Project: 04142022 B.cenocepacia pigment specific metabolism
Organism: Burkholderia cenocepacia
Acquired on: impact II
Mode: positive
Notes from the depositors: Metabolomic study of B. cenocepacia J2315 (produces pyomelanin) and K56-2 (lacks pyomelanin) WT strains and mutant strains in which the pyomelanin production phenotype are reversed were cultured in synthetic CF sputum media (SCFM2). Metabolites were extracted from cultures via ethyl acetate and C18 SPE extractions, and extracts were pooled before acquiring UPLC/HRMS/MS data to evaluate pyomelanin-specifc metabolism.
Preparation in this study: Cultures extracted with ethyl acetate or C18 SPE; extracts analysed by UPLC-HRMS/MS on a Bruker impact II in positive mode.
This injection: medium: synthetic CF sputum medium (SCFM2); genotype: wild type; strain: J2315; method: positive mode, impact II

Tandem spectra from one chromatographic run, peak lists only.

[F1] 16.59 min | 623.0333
mass/charge	289.9420	331.9541	393.9715	413.9771	415.9745	455.9868	475.9945	477.9887	540.0080	558.0162	623.0322
Int.	152	162	245	208	160	251	203	285	602	316	1000

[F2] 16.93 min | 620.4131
mass/charge	540.0071	620.4093
Int.	235	1000

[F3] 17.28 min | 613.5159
mass/charge	329.2435	330.2461
Int.	1000	178

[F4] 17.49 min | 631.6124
mass/charge	320.2931	321.2978	334.3078	335.3114
Int.	211	53	1000	190

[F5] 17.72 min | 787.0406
mass/charge	393.2969	394.3002	787.0383
Int.	48	63	1000

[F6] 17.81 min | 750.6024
mass/charge	301.1415	413.2658	414.2690
Int.	130	1000	245

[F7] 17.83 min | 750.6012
mass/charge	301.1417	413.2659	414.2691
Int.	132	1000	211

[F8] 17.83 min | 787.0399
mass/charge	786.5374	787.0384
Int.	1000	834

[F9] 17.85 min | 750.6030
mass/charge	301.1413	413.2665	414.2699
Int.	157	1000	300

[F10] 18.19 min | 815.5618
mass/charge	815.5591	816.0609
Int.	1000	949

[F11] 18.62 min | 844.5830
mass/charge	844.5784	845.0800
Int.	1000	833

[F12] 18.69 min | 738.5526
mass/charge	736.4889	738.5476
Int.	36	1000

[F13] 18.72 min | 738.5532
mass/charge	736.9941	738.5484
Int.	42	1000

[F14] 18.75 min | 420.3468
mass/charge	85.1022	114.0914	122.0587	149.0239	420.3448
Int.	46	53	142	144	1000

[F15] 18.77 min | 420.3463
mass/charge	114.0927	122.0585	127.1479	149.0246	420.3449
Int.	49	150	46	143	1000

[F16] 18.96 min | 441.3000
mass/charge	91.0547	92.0580	350.2930	439.3389	441.2969
Int.	1000	63	122	140	635

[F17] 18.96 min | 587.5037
mass/charge	587.4146	587.4992
Int.	71	1000

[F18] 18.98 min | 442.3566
mass/charge	91.0548	92.0587	350.2921	442.3532
Int.	1000	71	83	426

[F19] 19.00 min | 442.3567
mass/charge	91.0547	92.0580	350.2926	442.3536
Int.	1000	88	114	848

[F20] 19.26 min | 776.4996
mass/charge	111.0440	119.0864	120.0896	129.0551	133.0657	731.4365	732.4412	776.4961
Int.	63	1000	93	51	76	90	69	346

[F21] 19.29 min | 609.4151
mass/charge	200.9531	327.2296	336.9275	609.4110
Int.	180	203	50	1000

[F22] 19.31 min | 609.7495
mass/charge	200.9530	327.2285	609.7442
Int.	122	170	1000

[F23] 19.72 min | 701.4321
mass/charge	158.9623	226.9511	701.4280
Int.	35	42	1000

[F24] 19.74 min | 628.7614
mass/charge	627.3204	627.6615	627.9094	628.7571	629.0920
Int.	48	38	37	815	1000

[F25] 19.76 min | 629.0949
mass/charge	627.6612	628.7578	629.0925	629.4273
Int.	30	1000	989	623

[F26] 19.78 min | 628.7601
mass/charge	628.7582	629.0930
Int.	1000	969

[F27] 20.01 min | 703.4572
mass/charge	226.9527	703.4536
Int.	46	1000

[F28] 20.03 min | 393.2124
mass/charge	144.1393	393.2094
Int.	44	1000

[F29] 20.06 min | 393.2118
mass/charge	144.1385	393.2092
Int.	41	1000

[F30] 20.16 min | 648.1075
mass/charge	648.1054	648.4415
Int.	920	1000
